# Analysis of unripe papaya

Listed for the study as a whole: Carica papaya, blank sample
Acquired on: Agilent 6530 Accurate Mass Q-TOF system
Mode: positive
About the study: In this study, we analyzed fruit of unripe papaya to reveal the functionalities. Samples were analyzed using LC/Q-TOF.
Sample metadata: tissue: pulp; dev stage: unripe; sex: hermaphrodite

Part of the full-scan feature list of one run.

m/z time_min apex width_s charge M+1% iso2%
167.011 42.98 1.3e3 9 - - -
239.127 43.02 2.5e3 7 - - -
239.963 43.03 3.1e3 3 - - -
214.915 43.03 3.5e3 23 - - -
225.986 43.04 1.3e3 4 - - -
152.036 43.06 1.9e3 41 - - -
312.917 43.07 1.3e3 11 - - -
140.961 43.09 1.8e3 26 - - -
225.985 43.10 1.5e3 4 - - -
256.976 43.10 1.4e3 9 - - -
261.107 43.11 1.5e3 12 - - -
163.074 43.13 2.2e3 24 - - -
239.126 43.15 1.9e3 3 - - -
239.968 43.19 2.3e3 4 - - -
141.960 43.20 3.0e3 1 - - -
184.981 43.21 1.3e3 3 - - -
239.128 43.22 2.0e3 23 - - -
153.032 43.22 1.5e3 19 - - -
214.914 43.23 2.8e3 16 - - -
184.983 43.24 1.4e3 7 - - -
182.967 43.25 2.0e3 2 - - -
255.938 43.28 1.3e3 11 - - -
255.940 43.35 1.4e3 2 - - -
140.965 43.37 1.9e3 1 - - -
182.971 43.44 1.5e3 3 - - -
140.961 43.45 1.7e3 11 - - -
184.983 43.46 1.4e3 3 - - -
143.958 43.47 1.5e3 20 - - -
198.940 43.48 2.6e3 21 - - -
223.989 43.49 2.7e3 3 - - -
198.938 43.54 2.5e3 2 - - -
182.974 43.54 1.6e3 1 - - -
223.989 43.55 2.6e3 8 - - -
129.022 43.56 1.3e3 7 - - -
255.938 43.56 2.1e3 15 - - -
922.010 43.57 2.0e3 18 - - -
182.973 43.59 1.8e3 3 - - -
239.128 43.59 1.7e3 2 - - -
144.982 43.62 3.9e3 91 - - -
151.950 43.62 2.0e3 18 - - -
182.969 43.66 2.0e3 5 - - -
223.987 43.69 2.6e3 2 - - -
255.940 43.71 2.1e3 9 - - -
140.959 43.71 1.5e3 27 - - -
152.039 43.71 1.6e3 2 - - -
255.942 43.73 1.8e3 1 - - -
128.024 43.74 1.4e3 11 - - -
214.913 43.75 2.0e3 2 - - -
182.974 43.75 1.9e3 4 - - -
152.037 43.75 1.3e3 4 - - -
255.938 43.75 1.7e3 1 - - -
223.990 43.76 2.5e3 4 - - -
163.078 43.76 1.5e3 3 - - -
255.939 43.79 2.0e3 9 - - -
182.970 43.80 2.0e3 4 - - -
153.949 43.81 1.9e3 39 - - -
151.949 43.84 2.1e3 5 - - -
239.965 43.86 1.3e3 9 - - -
182.975 43.87 1.9e3 1 - - -
152.036 43.87 1.4e3 5 - - -
128.024 43.89 1.4e3 7 - - -
182.973 43.90 1.6e3 2 - - -
214.914 43.93 1.9e3 9 - - -
198.940 43.95 2.1e3 17 - - -
151.949 43.95 2.4e3 47 - - -
255.936 43.95 2.1e3 5 - - -
158.972 43.98 1.9e3 1 - - -
239.127 43.98 1.3e3 7 - - -
255.942 44.00 1.8e3 1 - - -
152.036 44.02 1.5e3 11 - - -
214.914 44.02 1.6e3 8 - - -
146.980 44.04 2.1e3 57 - - -
158.970 44.04 1.9e3 35 - - -
158.972 44.10 1.7e3 2 - - -
255.937 44.11 2.0e3 2 - - -
223.987 44.13 2.7e3 27 - - -
153.949 44.15 1.5e3 23 - - -
214.910 44.16 1.5e3 2 - - -
152.036 44.18 1.7e3 24 - - -
163.075 44.20 1.3e3 20 - - -
255.938 44.21 2.4e3 24 - - -
223.989 44.24 2.7e3 26 - - -
198.940 44.25 2.1e3 11 - - -
146.980 44.26 1.7e3 25 - - -
153.034 44.26 1.4e3 37 - - -
214.913 44.30 1.6e3 5 - - -
182.973 44.31 2.0e3 7 - - -
158.970 44.34 2.4e3 24 - - -
182.975 44.36 1.8e3 2 - - -
214.913 44.36 1.8e3 15 - - -
140.956 44.39 1.5e3 6 - - -
122.964 44.45 2.0e3 27 - - -
140.954 44.47 1.8e3 4 - - -
182.975 44.48 2.0e3 7 - - -
128.024 44.49 1.5e3 32 - - -
140.955 44.56 2.1e3 10 - - -
255.938 44.56 2.1e3 7 - - -
182.973 44.59 1.8e3 6 - - -
182.969 44.62 2.1e3 3 - - -
146.983 44.66 1.5e3 3 - - -
153.033 44.68 1.3e3 7 - - -
223.989 44.74 2.4e3 19 - - -
140.953 44.75 2.1e3 9 - - -
143.001 44.76 3.1e3 19 - - -
182.977 44.81 2.3e3 5 - - -
182.974 44.84 1.9e3 4 - - -
255.938 44.90 2.2e3 12 - - -
198.940 44.92 1.7e3 31 - - -
198.942 44.94 1.4e3 2 - - -
223.990 44.96 2.0e3 3 - - -
